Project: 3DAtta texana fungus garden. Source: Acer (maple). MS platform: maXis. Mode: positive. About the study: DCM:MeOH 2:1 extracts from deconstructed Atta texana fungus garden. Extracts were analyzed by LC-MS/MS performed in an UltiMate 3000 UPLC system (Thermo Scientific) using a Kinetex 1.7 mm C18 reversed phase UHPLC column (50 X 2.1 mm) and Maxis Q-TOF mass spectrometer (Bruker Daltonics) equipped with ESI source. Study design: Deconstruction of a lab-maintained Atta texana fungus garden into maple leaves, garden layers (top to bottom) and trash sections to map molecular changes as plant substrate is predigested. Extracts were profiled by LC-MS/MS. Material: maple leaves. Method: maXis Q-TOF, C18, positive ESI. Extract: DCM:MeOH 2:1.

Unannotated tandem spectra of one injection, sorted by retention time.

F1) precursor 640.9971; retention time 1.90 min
#1 (135.094 18)
#2 (191.113 17)
#3 (203.051 17)
#4 (209.078 23)
#5 (219.097 18)
#6 (271.075 16)
#7 (271.163 16)
#8 (281.110 16)
#9 (283.124 26)
#10 (293.108 20)
#11 (331.130 21)
#12 (338.136 22)
#13 (369.129 25)
#14 (382.116 17)
#15 (387.062 20)
#16 (427.185 17)
#17 (476.560 20)
#18 (565.613 20)
#19 (602.024 100)
#20 (603.031 23)
#21 (622.016 33)
#22 (640.992 19)

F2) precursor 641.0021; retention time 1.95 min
#1 (181.005 29)
#2 (234.113 36)
#3 (293.102 32)
#4 (307.084 27)
#5 (313.157 25)
#6 (340.135 31)
#7 (340.169 29)
#8 (368.126 33)
#9 (369.103 45)
#10 (369.163 58)
#11 (371.162 45)
#12 (385.045 30)
#13 (395.131 39)
#14 (415.122 26)
#15 (416.123 33)
#16 (566.138 26)
#17 (582.000 27)
#18 (601.498 27)
#19 (602.018 100)
#20 (603.025 50)
#21 (622.037 45)
#22 (641.007 35)

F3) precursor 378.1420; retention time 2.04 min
#1 (105.052 11)
#2 (123.044 21)
#3 (131.108 10)
#4 (135.008 9)
#5 (137.055 34)
#6 (139.038 37)
#7 (140.050 60)
#8 (150.063 8)
#9 (157.102 25)
#10 (167.033 100)
#11 (167.064 10)
#12 (168.042 23)
#13 (182.093 9)
#14 (185.045 18)
#15 (199.058 68)
#16 (200.070 10)
#17 (213.139 9)
#18 (216.981 9)
#19 (253.068 9)
#20 (297.103 9)
#21 (302.028 8)
#22 (331.215 13)

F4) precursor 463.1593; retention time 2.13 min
#1 (140.042 8)
#2 (150.073 7)
#3 (167.057 5)
#4 (205.046 100)
#5 (206.048 5)
#6 (207.052 16)
#7 (219.111 6)
#8 (223.068 7)
#9 (227.044 5)
#10 (227.965 5)
#11 (229.050 5)
#12 (232.068 6)
#13 (237.032 5)
#14 (266.075 27)
#15 (267.078 7)
#16 (280.093 6)
#17 (301.071 7)
#18 (312.835 6)
#19 (343.245 6)
#20 (349.091 8)
#21 (411.128 5)
#22 (463.163 41)

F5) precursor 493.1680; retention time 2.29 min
#1 (137.056 13)
#2 (151.042 7)
#3 (158.997 7)
#4 (169.012 10)
#5 (173.093 11)
#6 (185.066 9)
#7 (195.111 9)
#8 (205.047 83)
#9 (206.049 9)
#10 (211.042 7)
#11 (215.086 7)
#12 (223.050 9)
#13 (232.064 7)
#14 (235.062 9)
#15 (266.079 33)
#16 (274.083 9)
#17 (312.146 8)
#18 (321.163 7)
#19 (425.140 9)
#20 (447.186 12)
#21 (490.258 8)
#22 (493.164 100)

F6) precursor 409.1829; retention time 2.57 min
#1 (131.082 5)
#2 (136.075 4)
#3 (149.097 4)
#4 (157.085 4)
#5 (165.092 4)
#6 (169.064 6)
#7 (171.113 4)
#8 (181.089 7)
#9 (183.098 5)
#10 (185.096 4)
#11 (191.071 4)
#12 (191.104 6)
#13 (193.158 6)
#14 (205.102 5)
#15 (209.113 6)
#16 (210.126 7)
#17 (211.084 4)
#18 (227.121 7)
#19 (245.039 11)
#20 (279.096 4)
#21 (325.120 4)
#22 (409.184 100)

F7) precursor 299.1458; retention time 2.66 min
#1 (105.032 8)
#2 (121.098 9)
#3 (123.079 7)
#4 (125.056 8)
#5 (138.053 7)
#6 (147.127 8)
#7 (163.038 8)
#8 (175.073 7)
#9 (187.118 8)
#10 (191.068 8)
#11 (193.048 13)
#12 (200.087 9)
#13 (215.093 8)
#14 (223.056 7)
#15 (223.143 8)
#16 (224.067 8)
#17 (237.035 7)
#18 (237.107 8)
#19 (263.020 7)
#20 (297.090 8)
#21 (297.134 14)
#22 (299.145 100)

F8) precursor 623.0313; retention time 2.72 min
#1 (269.938 4)
#2 (289.941 6)
#3 (291.938 4)
#4 (331.952 10)
#5 (351.960 6)
#6 (353.955 4)
#7 (393.969 17)
#8 (395.966 5)
#9 (413.977 11)
#10 (415.973 13)
#11 (455.986 15)
#12 (457.983 5)
#13 (475.994 18)
#14 (477.988 31)
#15 (540.006 88)
#16 (541.009 9)
#17 (558.017 28)
#18 (623.031 100)

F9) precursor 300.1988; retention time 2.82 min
#1 (99.045 18)
#2 (115.037 29)
#3 (123.118 22)
#4 (125.059 15)
#5 (143.093 56)
#6 (144.099 17)
#7 (159.062 20)
#8 (165.093 24)
#9 (177.091 20)
#10 (181.087 39)
#11 (191.108 21)
#12 (197.122 20)
#13 (202.107 85)
#14 (203.110 14)
#15 (216.121 100)
#16 (217.125 20)
#17 (229.120 18)
#18 (242.134 14)
#19 (245.148 44)
#20 (264.113 15)
#21 (265.147 15)
#22 (281.138 15)

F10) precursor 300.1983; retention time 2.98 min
#1 (102.091 69)
#2 (115.041 12)
#3 (123.116 45)
#4 (132.035 12)
#5 (145.048 15)
#6 (147.037 17)
#7 (155.104 18)
#8 (159.067 27)
#9 (161.096 14)
#10 (165.087 14)
#11 (181.085 17)
#12 (193.137 35)
#13 (195.103 13)
#14 (202.107 100)
#15 (203.110 12)
#16 (204.111 12)
#17 (212.166 12)
#18 (216.122 93)
#19 (224.076 14)
#20 (245.142 13)
#21 (263.125 12)
#22 (265.146 16)

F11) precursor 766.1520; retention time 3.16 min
#1 (153.019 100)
#2 (154.020 9)
#3 (237.040 7)
#4 (287.054 7)
#5 (297.060 15)
#6 (315.070 42)
#7 (316.076 9)
#8 (319.041 8)
#9 (337.052 68)
#10 (338.061 5)
#11 (433.107 5)
#12 (579.052 4)
#13 (623.098 5)
#14 (743.116 7)
#15 (744.117 5)

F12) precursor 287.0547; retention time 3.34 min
#1 (97.063 9)
#2 (99.041 8)
#3 (105.070 9)
#4 (112.000 9)
#5 (121.107 8)
#6 (122.060 9)
#7 (131.085 8)
#8 (153.012 15)
#9 (157.102 13)
#10 (159.118 11)
#11 (161.015 8)
#12 (165.028 7)
#13 (175.068 8)
#14 (175.110 14)
#15 (177.009 9)
#16 (177.094 7)
#17 (193.116 8)
#18 (195.084 8)
#19 (198.052 8)
#20 (202.070 10)
#21 (213.053 15)
#22 (287.055 100)

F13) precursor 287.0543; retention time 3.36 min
#1 (95.087 20)
#2 (101.060 8)
#3 (111.080 10)
#4 (121.065 9)
#5 (137.134 9)
#6 (165.129 11)
#7 (170.069 12)
#8 (171.079 9)
#9 (171.115 9)
#10 (175.108 10)
#11 (186.120 13)
#12 (189.051 9)
#13 (189.127 10)
#14 (198.068 8)
#15 (201.003 10)
#16 (203.114 9)
#17 (203.145 11)
#18 (214.111 9)
#19 (215.067 11)
#20 (243.059 12)
#21 (243.186 8)
#22 (287.055 100)

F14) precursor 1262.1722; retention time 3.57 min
#1 (153.018 88)
#2 (154.024 6)
#3 (261.036 15)
#4 (279.043 5)
#5 (279.062 5)
#6 (305.030 100)
#7 (306.034 19)
#8 (413.049 4)
#9 (431.066 15)
#10 (432.069 6)
#11 (457.043 23)
#12 (458.027 7)
#13 (923.104 16)
#14 (924.118 14)
#15 (945.093 4)
#16 (1075.137 21)
#17 (1076.133 13)
#18 (1077.141 5)

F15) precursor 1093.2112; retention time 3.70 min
#1 (153.017 100)
#2 (154.021 18)
#3 (155.071 6)
#4 (205.053 6)
#5 (219.028 9)
#6 (237.046 5)
#7 (287.056 15)
#8 (305.029 58)
#9 (306.034 18)
#10 (339.070 11)
#11 (357.076 8)
#12 (431.053 4)
#13 (457.039 15)
#14 (541.057 28)
#15 (542.071 7)
#16 (543.057 7)
#17 (601.065 6)
#18 (643.107 5)
#19 (661.097 24)
#20 (662.110 13)
#21 (923.112 4)

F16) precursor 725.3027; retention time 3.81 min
#1 (137.063 12)
#2 (151.077 12)
#3 (153.016 23)
#4 (167.069 15)
#5 (168.101 72)
#6 (169.099 14)
#7 (177.059 18)
#8 (207.067 15)
#9 (365.195 12)
#10 (369.102 16)
#11 (383.127 22)
#12 (439.230 19)
#13 (472.151 13)
#14 (490.163 30)
#15 (504.173 23)
#16 (505.182 13)
#17 (509.207 14)
#18 (536.202 75)
#19 (537.203 42)
#20 (568.228 100)
#21 (569.234 70)
#22 (723.406 17)

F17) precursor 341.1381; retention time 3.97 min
#1 (133.102 24)
#2 (137.058 100)
#3 (187.076 78)
#4 (196.048 26)
#5 (203.088 44)
#6 (211.076 51)
#7 (219.082 33)
#8 (220.088 26)
#9 (231.081 36)
#10 (239.073 27)
#11 (247.075 34)
#12 (248.083 48)
#13 (255.065 35)
#14 (256.073 24)
#15 (263.109 30)
#16 (270.090 65)
#17 (271.093 26)
#18 (277.089 25)
#19 (281.079 30)
#20 (283.093 28)
#21 (291.103 44)
#22 (308.102 29)

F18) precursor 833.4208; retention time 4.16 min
#1 (145.051 10)
#2 (163.071 10)
#3 (167.067 20)
#4 (169.114 11)
#5 (193.112 11)
#6 (223.125 13)
#7 (235.133 15)
#8 (259.138 9)
#9 (267.156 35)
#10 (283.153 10)
#11 (367.234 20)
#12 (385.235 27)
#13 (403.253 19)
#14 (439.186 10)
#15 (442.260 11)
#16 (447.203 10)
#17 (459.277 85)
#18 (460.273 30)
#19 (477.285 100)
#20 (478.301 18)
#21 (492.295 11)
#22 (573.487 15)

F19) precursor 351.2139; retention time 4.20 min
#1 (95.083 7)
#2 (122.055 6)
#3 (123.116 6)
#4 (133.102 6)
#5 (141.087 8)
#6 (149.098 7)
#7 (166.083 6)
#8 (168.106 5)
#9 (171.075 5)
#10 (173.133 5)
#11 (177.050 5)
#12 (181.141 6)
#13 (183.123 7)
#14 (201.067 6)
#15 (262.182 5)
#16 (271.143 5)
#17 (275.215 5)
#18 (278.228 5)
#19 (286.142 5)
#20 (298.077 6)
#21 (349.176 13)
#22 (351.215 100)

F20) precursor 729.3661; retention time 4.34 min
#1 (163.108 5)
#2 (177.053 4)
#3 (189.092 4)
#4 (204.186 3)
#5 (207.066 15)
#6 (208.070 6)
#7 (268.151 4)
#8 (269.182 4)
#9 (287.055 6)
#10 (291.276 4)
#11 (320.185 4)
#12 (325.157 4)
#13 (347.222 5)
#14 (449.294 5)
#15 (460.269 4)
#16 (469.207 12)
#17 (478.284 4)
#18 (501.224 6)
#19 (622.018 3)
#20 (727.337 8)
#21 (727.414 8)
#22 (729.368 100)

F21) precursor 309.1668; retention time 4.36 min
#1 (107.075 9)
#2 (110.094 7)
#3 (121.101 7)
#4 (122.059 6)
#5 (123.085 11)
#6 (126.104 8)
#7 (144.090 9)
#8 (161.094 7)
#9 (195.120 7)
#10 (209.122 7)
#11 (220.108 9)
#12 (221.138 7)
#13 (249.057 9)
#14 (252.076 6)
#15 (259.121 9)
#16 (263.169 6)
#17 (269.084 22)
#18 (271.134 6)
#19 (287.086 6)
#20 (289.129 8)
#21 (305.094 11)
#22 (309.167 100)

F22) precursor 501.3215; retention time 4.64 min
#1 (119.087 25)
#2 (121.103 23)
#3 (133.100 25)
#4 (135.117 13)
#5 (145.097 27)
#6 (147.082 19)
#7 (147.118 23)
#8 (159.086 14)
#9 (159.118 23)
#10 (163.075 13)
#11 (184.114 14)
#12 (185.137 14)
#13 (219.146 13)
#14 (247.130 14)
#15 (285.188 17)
#16 (342.120 14)
#17 (427.152 14)
#18 (449.300 13)
#19 (457.292 13)
#20 (483.313 27)
#21 (499.266 19)
#22 (501.318 100)

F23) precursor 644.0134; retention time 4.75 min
#1 (125.058 33)
#2 (131.090 23)
#3 (135.080 33)
#4 (151.112 22)
#5 (157.102 21)
#6 (179.069 24)
#7 (181.119 40)
#8 (185.095 24)
#9 (219.141 21)
#10 (323.180 23)
#11 (331.187 43)
#12 (336.178 20)
#13 (389.238 21)
#14 (409.160 22)
#15 (512.140 100)
#16 (513.149 28)
#17 (571.151 28)
#18 (585.239 22)
#19 (602.032 26)
#20 (641.320 23)
#21 (641.377 26)
#22 (644.008 40)

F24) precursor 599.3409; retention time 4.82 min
#1 (95.050 1)
#2 (147.118 2)
#3 (149.096 1)
#4 (161.127 1)
#5 (181.091 1)
#6 (189.127 1)
#7 (205.123 1)
#8 (206.166 1)
#9 (207.115 1)
#10 (239.135 1)
#11 (267.155 2)
#12 (283.151 18)
#13 (284.154 4)
#14 (339.178 18)
#15 (340.179 3)
#16 (387.304 1)
#17 (394.243 1)
#18 (401.150 1)
#19 (427.236 1)
#20 (440.306 2)
#21 (583.318 1)
#22 (599.341 100)

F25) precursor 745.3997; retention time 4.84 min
#1 (137.060 3)
#2 (163.073 3)
#3 (177.104 3)
#4 (189.096 3)
#5 (195.110 3)
#6 (223.123 3)
#7 (233.151 3)
#8 (267.159 3)
#9 (319.098 3)
#10 (369.253 3)
#11 (431.208 3)
#12 (485.233 7)
#13 (501.216 3)
#14 (501.252 3)
#15 (502.235 3)
#16 (503.222 3)
#17 (533.213 3)
#18 (622.012 3)
#19 (705.985 3)
#20 (743.373 4)
#21 (743.426 5)
#22 (745.401 100)

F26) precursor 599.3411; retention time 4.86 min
#1 (109.033 2)
#2 (135.113 2)
#3 (149.095 2)
#4 (167.070 2)
#5 (173.093 2)
#6 (177.129 2)
#7 (212.164 2)
#8 (233.113 2)
#9 (235.119 2)
#10 (243.143 2)
#11 (257.142 2)
#12 (267.158 3)
#13 (270.181 2)
#14 (281.165 2)
#15 (283.152 26)
#16 (284.159 5)
#17 (339.180 15)
#18 (340.180 2)
#19 (539.318 2)
#20 (563.301 2)
#21 (597.355 2)
#22 (599.340 100)

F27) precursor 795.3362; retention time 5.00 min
#1 (407.240 10)
#2 (409.162 100)
#3 (409.267 4)
#4 (410.165 15)
#5 (411.171 6)

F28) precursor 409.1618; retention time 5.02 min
#1 (121.065 11)
#2 (121.106 8)
#3 (135.040 8)
#4 (139.869 7)
#5 (145.061 8)
#6 (152.111 17)
#7 (172.034 8)
#8 (175.148 14)
#9 (181.050 10)
#10 (187.109 9)
#11 (189.147 8)
#12 (202.102 7)
#13 (242.134 10)
#14 (265.159 9)
#15 (267.057 10)
#16 (269.148 8)
#17 (291.119 10)
#18 (309.165 13)
#19 (327.126 8)
#20 (407.105 9)
#21 (407.239 12)
#22 (409.157 100)

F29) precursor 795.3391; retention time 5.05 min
#1 (105.070 7)
#2 (137.115 5)
#3 (163.156 5)
#4 (211.128 4)
#5 (221.155 4)
#6 (258.055 4)
#7 (271.157 4)
#8 (275.207 6)
#9 (287.158 4)
#10 (291.152 5)
#11 (294.213 4)
#12 (313.281 5)
#13 (323.136 4)
#14 (331.171 4)
#15 (333.202 5)
#16 (365.236 4)
#17 (407.232 7)
#18 (409.163 100)
#19 (410.172 17)
#20 (462.235 5)
#21 (641.252 4)
#22 (793.407 6)

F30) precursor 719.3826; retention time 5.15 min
#1 (333.205 21)
#2 (335.218 6)
#3 (409.163 100)
#4 (410.166 31)
#5 (411.168 7)
